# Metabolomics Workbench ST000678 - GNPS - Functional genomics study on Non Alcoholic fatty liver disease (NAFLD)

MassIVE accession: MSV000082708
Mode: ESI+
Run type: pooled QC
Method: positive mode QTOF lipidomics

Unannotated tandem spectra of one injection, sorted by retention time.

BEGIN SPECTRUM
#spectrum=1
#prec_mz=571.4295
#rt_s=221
Product m/z|Int.
59.0607|0.03
89.0610|0.03
133.0881|0.03
177.1047|0.03
281.2441|0.04
293.2135|0.03
413.2662|0.25
446.0023|0.02
451.3523|0.05
476.4309|0.03
490.3919|0.04
509.2290|0.03
518.4717|0.05
536.4736|0.04
554.4197|0.03
554.4934|0.06
562.9095|0.23
571.4276|1.00
END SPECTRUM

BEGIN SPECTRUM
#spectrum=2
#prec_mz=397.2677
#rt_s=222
Product m/z|Int.
59.0628|0.45
88.1109|0.22
118.1216|0.29
119.0242|0.60
119.0893|0.24
173.0430|0.80
266.9558|0.20
285.1546|0.66
285.1828|0.27
323.2165|0.46
323.2422|0.28
337.2463|0.89
351.3637|0.23
361.3442|0.23
365.2955|0.21
365.3065|1.00
379.3269|0.37
379.3678|0.84
END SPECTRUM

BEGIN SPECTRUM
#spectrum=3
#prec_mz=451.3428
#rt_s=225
Product m/z|Int.
59.0635|0.25
60.0661|0.08
150.0296|0.02
219.1445|0.02
237.1523|0.04
255.1579|0.03
265.1375|0.05
388.9737|0.05
401.3422|0.07
415.3772|0.07
419.3318|0.05
433.3564|0.03
433.3887|0.07
451.3374|1.00
END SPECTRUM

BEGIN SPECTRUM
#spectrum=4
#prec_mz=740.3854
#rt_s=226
Product m/z|Int.
88.1099|0.73
88.1200|0.19
414.2532|0.41
414.2704|0.69
611.2976|1.00
680.2874|0.26
723.4537|0.54
END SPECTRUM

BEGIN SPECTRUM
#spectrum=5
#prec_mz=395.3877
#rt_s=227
Product m/z|Int.
59.0679|0.08
123.0813|0.22
137.1299|0.17
151.0334|0.06
233.2271|0.37
359.3483|0.19
363.3271|0.70
377.1237|0.29
377.3163|0.90
377.3395|1.00
END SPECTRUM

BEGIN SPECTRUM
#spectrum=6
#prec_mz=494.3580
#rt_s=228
Product m/z|Int.
81.0848|0.01
102.1271|0.02
103.1286|0.01
239.1518|0.05
304.2382|0.01
307.1785|0.01
322.3463|0.20
340.3553|0.10
420.3250|0.05
420.3417|0.01
441.3557|0.03
459.3402|0.05
476.2102|0.01
476.2422|0.06
476.3568|0.18
477.3865|0.02
494.3613|1.00
END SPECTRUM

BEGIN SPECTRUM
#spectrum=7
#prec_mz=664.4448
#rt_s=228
Product m/z|Int.
161.1302|0.13
201.1328|0.04
229.1176|0.05
283.1389|0.03
301.1503|0.03
369.3499|0.02
387.2708|0.07
423.2755|0.03
629.3904|0.11
629.4080|0.38
629.4796|0.04
646.4178|0.07
646.4536|0.07
647.3727|0.07
664.4418|1.00
END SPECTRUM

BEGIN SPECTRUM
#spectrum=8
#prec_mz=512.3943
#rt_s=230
Product m/z|Int.
177.0901|0.12
317.3196|0.03
323.3294|0.03
327.2014|0.12
335.3287|0.05
363.3271|0.05
379.3566|0.18
389.3416|0.05
407.3525|0.05
421.3684|0.38
431.3531|0.07
433.3658|0.03
449.3648|0.16
467.3741|0.21
477.3578|0.16
477.4189|0.05
495.3685|0.30
512.3993|1.00
END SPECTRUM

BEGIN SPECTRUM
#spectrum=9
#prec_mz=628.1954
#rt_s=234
Product m/z|Int.
207.0308|0.05
223.0633|0.24
241.0737|0.03
266.9984|0.17
281.0510|0.17
297.0822|0.08
341.0167|0.17
355.0701|0.79
371.1012|1.00
389.1120|0.03
429.0884|0.14
445.1188|0.30
593.1569|0.09
611.1678|0.07
628.1957|0.76
END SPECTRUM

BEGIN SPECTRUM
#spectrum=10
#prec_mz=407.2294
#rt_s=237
Product m/z|Int.
71.0870|0.03
78.9678|0.05
106.9594|0.02
107.0894|0.02
108.9772|0.07
136.9714|0.84
149.0234|0.03
164.9679|0.73
182.9771|1.00
277.0870|0.07
295.1042|0.39
324.1647|0.03
344.9152|0.03
346.9247|0.05
375.3108|0.03
407.2323|0.84
END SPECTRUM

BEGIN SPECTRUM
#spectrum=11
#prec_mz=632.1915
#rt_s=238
Product m/z|Int.
283.0517|0.16
343.0051|0.15
355.0689|0.07
356.0763|0.07
357.0646|0.27
357.0836|0.08
359.0633|0.29
373.1008|0.41
374.0919|0.16
374.1092|0.09
375.0906|0.26
431.0936|0.08
447.1272|0.06
449.1172|0.11
455.3153|0.06
455.3359|0.10
597.1448|0.11
632.1910|1.00
END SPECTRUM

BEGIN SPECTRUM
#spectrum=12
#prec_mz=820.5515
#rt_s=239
Product m/z|Int.
184.0714|0.05
317.0852|0.04
318.0900|0.04
413.2679|0.27
414.2672|0.29
429.2114|0.82
430.2137|0.73
430.3668|0.02
637.5022|0.04
761.4429|0.03
761.4794|0.05
802.5219|0.07
802.5447|0.04
820.5484|1.00
END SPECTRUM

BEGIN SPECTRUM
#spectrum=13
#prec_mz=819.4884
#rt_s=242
Product m/z|Int.
413.2681|0.22
429.2227|1.00
801.5699|0.09
END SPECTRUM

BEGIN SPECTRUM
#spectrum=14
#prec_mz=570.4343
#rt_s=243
Product m/z|Int.
133.0662|0.06
141.1241|0.03
177.0901|0.41
177.1130|0.02
273.2507|0.03
361.3593|0.02
371.2007|0.06
371.2171|0.02
387.3267|0.03
489.4538|0.04
489.4773|0.07
517.4565|0.19
535.4733|0.09
552.3252|0.03
553.4512|0.04
553.4777|0.12
553.5010|0.04
570.4339|1.00
END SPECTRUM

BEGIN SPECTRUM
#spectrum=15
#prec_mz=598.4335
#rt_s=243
Product m/z|Int.
405.3717|1.00
413.2748|0.04
429.3661|0.07
470.3879|0.10
527.3724|0.03
538.3127|0.03
545.3835|0.24
545.4960|0.15
545.5256|0.03
549.4828|0.04
563.0711|0.04
563.3642|0.03
563.4987|0.20
580.4956|0.04
581.4243|0.05
581.4933|0.09
581.5180|0.20
598.4299|0.57
END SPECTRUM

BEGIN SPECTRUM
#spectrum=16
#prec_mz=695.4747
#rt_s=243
Product m/z|Int.
203.1434|0.02
219.1731|0.79
242.1182|0.10
404.2198|0.05
577.6918|0.02
579.5540|0.03
580.5413|0.52
622.3770|0.05
622.4124|0.02
635.2921|0.02
635.3828|0.04
678.4550|0.58
695.4818|1.00
END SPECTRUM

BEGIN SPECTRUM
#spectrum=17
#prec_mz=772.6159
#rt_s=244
Product m/z|Int.
133.0916|0.01
177.1112|0.01
184.0723|0.08
341.3316|0.01
341.3525|0.01
382.3152|0.01
385.3625|0.01
413.2571|0.01
414.2752|0.03
631.5012|0.02
754.4825|0.01
754.5353|0.19
755.5106|0.01
755.5436|0.01
755.5806|0.03
755.6126|0.02
772.6070|1.00
END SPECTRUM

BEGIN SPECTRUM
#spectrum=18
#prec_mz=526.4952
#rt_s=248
Product m/z|Int.
88.1133|0.52
133.0654|0.46
177.0924|0.51
327.1769|0.25
327.2042|0.36
445.4186|0.46
459.3751|0.35
473.3937|0.20
473.4117|0.46
473.4479|0.31
477.3979|0.53
477.4354|0.16
491.3829|0.16
491.4374|0.94
491.4597|0.28
508.4470|0.29
509.4087|1.00
509.4570|0.60
END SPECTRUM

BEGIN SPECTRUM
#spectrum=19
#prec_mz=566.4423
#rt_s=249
Product m/z|Int.
88.1129|0.10
175.1486|0.02
287.2696|0.03
369.3511|1.00
479.3664|0.03
549.4035|0.03
566.4451|0.34
END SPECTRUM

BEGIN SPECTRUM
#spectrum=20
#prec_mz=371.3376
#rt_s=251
Product m/z|Int.
55.0574|0.03
57.0725|0.04
71.0867|0.05
83.0498|0.04
101.0595|0.17
111.0441|0.31
129.0542|1.00
147.0645|0.27
241.1797|0.25
259.1909|0.37
354.3599|0.02
END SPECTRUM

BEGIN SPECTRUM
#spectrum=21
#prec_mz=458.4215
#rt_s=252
Product m/z|Int.
88.0770|0.02
88.1131|0.84
295.2907|0.02
315.1756|0.05
335.3020|0.02
377.3127|0.03
377.3422|0.02
391.3627|0.04
398.2906|0.04
405.3695|0.05
409.3588|0.04
423.3846|0.10
441.3181|0.06
441.3479|0.02
441.3900|0.08
458.4202|1.00
END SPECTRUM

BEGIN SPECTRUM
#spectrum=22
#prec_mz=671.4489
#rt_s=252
Product m/z|Int.
301.1441|0.11
393.2975|1.00
END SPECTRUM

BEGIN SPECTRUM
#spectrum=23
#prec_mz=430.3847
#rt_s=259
Product m/z|Int.
59.0647|0.01
71.0851|0.01
98.1005|0.01
101.0610|0.01
111.0432|0.02
129.0545|0.03
156.1373|0.04
165.0928|0.01
174.1466|0.12
297.2786|0.08
297.2938|0.04
363.3176|0.01
363.3314|0.02
395.3581|0.10
412.3683|0.01
413.3631|0.11
413.3994|0.03
430.3879|1.00
END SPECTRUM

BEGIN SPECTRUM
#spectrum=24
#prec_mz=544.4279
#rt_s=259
Product m/z|Int.
59.0658|0.08
88.1148|0.12
154.1264|0.10
165.0916|1.00
266.1706|0.14
277.0528|0.11
413.2673|0.13
421.3693|0.13
429.3408|0.17
429.3685|0.13
477.4267|0.09
484.3457|0.28
491.4319|0.14
495.4246|0.28
509.3773|0.14
509.4146|0.33
509.4426|0.24
527.4061|0.10
END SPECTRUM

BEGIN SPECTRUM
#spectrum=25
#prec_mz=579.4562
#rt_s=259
Product m/z|Int.
301.1411|0.90
543.4745|0.07
544.4763|0.06
561.4727|0.05
561.4933|0.06
562.4897|0.16
579.4584|1.00
END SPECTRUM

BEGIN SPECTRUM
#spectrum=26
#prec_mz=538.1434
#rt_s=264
Product m/z|Int.
207.0319|0.39
223.0634|1.00
225.0450|0.03
265.0200|0.03
281.0506|0.90
297.0802|0.14
299.0623|0.22
326.9649|0.03
341.0165|0.02
415.0439|0.05
503.1042|0.08
521.1194|0.56
538.1480|0.52
END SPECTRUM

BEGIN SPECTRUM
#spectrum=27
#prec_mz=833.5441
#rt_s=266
Product m/z|Int.
163.1110|0.03
219.1718|0.10
413.2671|0.01
486.2201|0.03
597.3462|0.02
598.3511|0.05
648.3425|0.02
686.3732|0.01
686.3933|0.02
704.3814|0.13
757.5598|0.07
760.4517|0.18
775.5479|0.03
775.5862|0.02
815.5565|0.02
816.5109|0.07
816.5625|0.02
833.5425|1.00
END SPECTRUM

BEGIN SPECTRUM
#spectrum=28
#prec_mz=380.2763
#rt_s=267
Product m/z|Int.
60.0838|0.07
102.1277|1.00
149.0240|0.08
251.0420|0.05
279.0908|0.02
363.3091|0.07
380.2708|0.21
END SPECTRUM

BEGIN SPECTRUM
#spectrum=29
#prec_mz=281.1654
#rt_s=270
Product m/z|Int.
121.0324|0.03
123.0330|0.04
149.0235|0.61
150.0257|0.89
151.0284|1.00
205.0865|0.06
206.0858|0.12
207.0916|0.21
239.1481|0.03
281.1658|0.43
END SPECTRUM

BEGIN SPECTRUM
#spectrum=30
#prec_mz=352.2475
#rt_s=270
Product m/z|Int.
74.0973|1.00
149.0217|0.08
265.1788|0.02
269.1688|0.04
270.2806|0.12
279.0923|0.07
335.2891|0.16
352.2473|0.78
END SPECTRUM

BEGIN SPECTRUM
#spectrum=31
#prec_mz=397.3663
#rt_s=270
Product m/z|Int.
59.0628|0.60
60.0633|0.08
83.0867|0.03
95.0924|0.04
121.1072|0.04
135.1149|0.05
155.0295|0.07
173.0391|0.11
285.1728|0.10
303.2919|0.07
303.3152|0.07
319.2953|0.04
321.3065|0.08
321.3233|0.06
338.3446|1.00
351.3528|0.04
365.3524|0.05
380.3620|0.04
END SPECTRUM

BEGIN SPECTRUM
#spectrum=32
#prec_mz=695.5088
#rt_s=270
Product m/z|Int.
219.1758|0.01
512.4407|0.13
580.5403|0.14
636.4323|0.19
695.5097|1.00
END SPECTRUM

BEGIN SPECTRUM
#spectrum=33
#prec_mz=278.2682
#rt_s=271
Product m/z|Int.
98.9776|0.21
107.0738|0.05
149.0230|1.00
158.0127|0.79
195.0832|0.13
205.0919|0.45
218.0705|0.25
243.1293|0.07
END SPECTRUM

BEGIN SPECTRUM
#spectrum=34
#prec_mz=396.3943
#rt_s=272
Product m/z|Int.
59.0624|0.72
361.3423|0.04
379.3462|0.09
396.3990|1.00
END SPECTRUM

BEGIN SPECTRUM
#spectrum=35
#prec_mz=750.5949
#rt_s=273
Product m/z|Int.
184.0703|0.03
360.3215|0.05
413.2643|1.00
732.4993|0.05
750.5947|0.34
END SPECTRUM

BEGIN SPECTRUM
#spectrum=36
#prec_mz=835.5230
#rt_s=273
Product m/z|Int.
163.1095|0.02
219.1738|0.11
280.0917|0.06
364.1514|0.03
382.1666|0.05
404.1473|0.02
488.2323|0.03
498.2603|0.04
510.1818|0.03
544.2612|0.03
544.2726|0.02
600.3351|0.02
650.3029|0.04
706.3584|0.03
706.3845|0.07
762.4352|0.22
818.4993|0.40
835.5299|1.00
END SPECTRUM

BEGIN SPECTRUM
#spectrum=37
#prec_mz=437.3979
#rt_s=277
Product m/z|Int.
59.0625|0.12
88.1146|0.48
114.1334|0.07
149.0225|0.34
168.0404|0.09
217.0520|0.44
261.0457|0.15
293.1659|0.09
377.1231|1.00
377.3465|0.07
392.2904|0.55
405.3727|0.07
419.3867|0.30
419.4003|0.07
420.1613|0.10
420.3105|0.44
420.3355|0.14
437.3989|0.58
END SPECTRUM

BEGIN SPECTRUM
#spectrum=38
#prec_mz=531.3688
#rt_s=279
Product m/z|Int.
59.0626|0.12
102.1312|0.01
531.3679|1.00
END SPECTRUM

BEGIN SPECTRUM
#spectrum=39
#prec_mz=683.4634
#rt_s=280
Product m/z|Int.
336.1833|0.02
454.1231|0.02
500.4413|0.05
509.1845|0.03
510.1882|0.08
511.1881|0.14
566.2495|0.06
567.2527|0.14
621.3122|0.04
622.3146|0.16
623.3156|1.00
624.4345|0.11
643.2865|0.03
END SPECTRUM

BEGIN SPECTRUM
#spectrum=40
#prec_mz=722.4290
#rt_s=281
Product m/z|Int.
101.1079|0.02
102.1283|0.19
509.1852|0.02
565.2449|0.01
621.3093|0.33
722.4274|1.00
END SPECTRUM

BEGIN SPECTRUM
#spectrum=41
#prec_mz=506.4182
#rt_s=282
Product m/z|Int.
69.0704|0.04
88.1119|0.58
137.0564|0.04
177.0871|0.07
222.1597|0.10
292.1855|0.09
306.2516|0.06
320.2359|0.24
321.1230|0.09
377.1902|0.55
404.3481|0.13
418.3824|0.19
428.3601|0.45
433.2449|0.60
445.3589|0.07
446.3615|0.21
446.3871|0.07
489.3171|1.00
END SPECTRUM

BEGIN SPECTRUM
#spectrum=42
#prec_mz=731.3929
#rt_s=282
Product m/z|Int.
111.0579|0.04
111.0923|0.43
184.0739|0.05
282.2751|0.02
301.1205|0.03
414.3059|0.06
713.4770|0.23
731.3958|1.00
END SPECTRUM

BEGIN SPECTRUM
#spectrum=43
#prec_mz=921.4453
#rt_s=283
Product m/z|Int.
301.1408|0.16
643.2908|1.00
921.4423|0.65
END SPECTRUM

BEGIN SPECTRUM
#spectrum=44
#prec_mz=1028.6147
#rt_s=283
Product m/z|Int.
391.2833|0.02
509.1840|0.04
565.2464|0.07
621.3093|1.00
638.3361|0.45
1028.6112|0.21
END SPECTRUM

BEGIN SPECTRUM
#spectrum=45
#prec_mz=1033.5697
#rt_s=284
Product m/z|Int.
413.2668|0.33
643.2928|0.65
1033.5698|1.00
END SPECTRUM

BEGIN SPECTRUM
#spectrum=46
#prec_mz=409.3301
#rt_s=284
Product m/z|Int.
57.0746|0.02
71.0899|0.09
113.1394|0.04
149.0231|0.48
150.0269|0.27
151.0741|0.18
163.0801|0.10
167.0329|0.19
173.1017|0.07
177.0859|0.08
279.1902|0.04
280.1707|0.14
293.2161|0.03
307.2368|0.05
391.3339|0.09
391.3577|0.05
392.2867|0.37
409.3330|1.00
END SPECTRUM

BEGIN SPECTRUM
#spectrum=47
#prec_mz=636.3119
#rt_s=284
Product m/z|Int.
119.0878|0.07
565.2530|0.26
621.3075|1.00
636.3146|0.11
END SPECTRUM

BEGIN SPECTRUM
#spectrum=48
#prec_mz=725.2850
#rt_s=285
Product m/z|Int.
102.1296|0.02
622.3225|0.03
643.2913|1.00
684.2375|0.16
725.2915|0.57
END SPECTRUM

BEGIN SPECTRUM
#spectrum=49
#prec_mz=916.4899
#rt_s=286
Product m/z|Int.
335.1791|0.02
509.1826|0.06
565.2471|0.13
621.3096|1.00
638.3359|0.50
916.4787|0.12
END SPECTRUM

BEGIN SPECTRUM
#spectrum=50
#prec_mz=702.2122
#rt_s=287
Product m/z|Int.
207.0316|0.03
223.0626|0.14
266.9987|0.10
281.0504|0.17
297.0819|0.10
315.0926|0.03
341.0179|0.25
355.0697|0.56
371.1011|0.62
429.0888|0.45
445.1200|0.46
463.1303|0.02
503.1073|0.02
519.1390|0.04
651.1431|0.02
667.1756|0.17
685.1871|0.03
702.2134|1.00
END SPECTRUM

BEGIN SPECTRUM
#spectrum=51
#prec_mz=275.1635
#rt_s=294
Product m/z|Int.
256.9613|0.32
275.1646|1.00
END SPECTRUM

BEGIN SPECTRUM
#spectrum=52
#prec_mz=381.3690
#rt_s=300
Product m/z|Int.
59.0668|0.05
60.0837|0.03
99.1156|0.03
102.1286|0.62
103.1321|0.35
260.9511|0.10
307.3073|0.05
381.3701|1.00
END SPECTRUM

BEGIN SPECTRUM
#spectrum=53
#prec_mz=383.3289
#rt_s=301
Product m/z|Int.
113.0566|0.02
137.1291|0.02
202.9846|0.02
301.1418|0.49
322.9988|0.06
341.3185|0.04
383.3299|1.00
END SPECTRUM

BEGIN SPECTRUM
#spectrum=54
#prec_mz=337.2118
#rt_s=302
Product m/z|Int.
59.0632|1.00
254.1544|0.04
END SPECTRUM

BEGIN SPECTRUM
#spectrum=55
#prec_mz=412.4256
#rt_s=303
Product m/z|Int.
57.0754|0.02
59.0643|0.11
59.0704|0.05
356.3155|0.04
395.3664|0.12
395.3936|1.00
412.4195|0.11
412.4300|0.03
END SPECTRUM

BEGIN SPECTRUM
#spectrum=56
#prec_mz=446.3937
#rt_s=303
Product m/z|Int.
139.0743|0.28
140.0824|0.07
165.0896|1.00
194.0927|0.07
204.1090|0.13
231.1421|0.07
289.2851|0.11
290.2935|0.22
307.2950|0.05
307.3100|0.10
308.3075|0.25
382.3769|0.06
400.3669|0.09
418.3633|0.09
418.3918|0.10
428.3506|0.08
428.3763|0.69
429.3711|0.51
END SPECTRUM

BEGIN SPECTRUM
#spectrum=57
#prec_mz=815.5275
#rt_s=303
Product m/z|Int.
163.1153|0.13
184.0721|0.27
219.1751|0.47
413.2677|0.12
514.4641|0.52
602.3405|0.15
630.3198|0.25
638.4476|0.76
658.3734|0.46
686.3799|1.00
697.5465|0.58
698.5043|0.11
698.5500|0.21
728.5142|0.65
755.4895|0.22
755.5244|0.11
797.5797|0.43
797.6016|0.23
END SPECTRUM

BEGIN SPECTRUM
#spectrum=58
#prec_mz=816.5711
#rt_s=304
Product m/z|Int.
184.0704|0.12
219.1709|0.03
220.1803|0.01
630.3268|0.03
638.4748|0.02
659.3934|0.04
687.3785|0.05
688.3799|0.01
697.5198|0.03
716.5242|0.02
756.4569|0.02
756.4924|0.01
756.5157|0.03
756.5491|0.12
758.5766|0.04
798.6058|0.02
813.9880|0.04
816.5736|1.00
END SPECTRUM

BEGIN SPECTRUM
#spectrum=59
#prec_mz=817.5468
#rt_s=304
Product m/z|Int.
163.1112|0.02
219.1745|0.14
364.1828|0.03
470.2281|0.08
503.2896|0.02
526.2909|0.07
576.2734|0.04
632.3334|0.09
688.3920|0.33
697.5140|0.02
697.5418|0.02
713.4847|0.03
744.4509|0.16
744.4926|0.03
757.5213|0.01
757.5553|0.01
800.5186|0.11
817.5507|1.00
END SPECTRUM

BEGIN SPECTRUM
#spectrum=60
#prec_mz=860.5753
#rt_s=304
Product m/z|Int.
59.0608|0.02
184.0719|0.13
740.5065|0.04
782.5698|0.03
782.5895|0.03
784.5309|0.02
784.5807|0.81
784.6440|0.02
802.5558|0.11
802.5972|0.62
843.5674|0.03
860.5873|1.00
END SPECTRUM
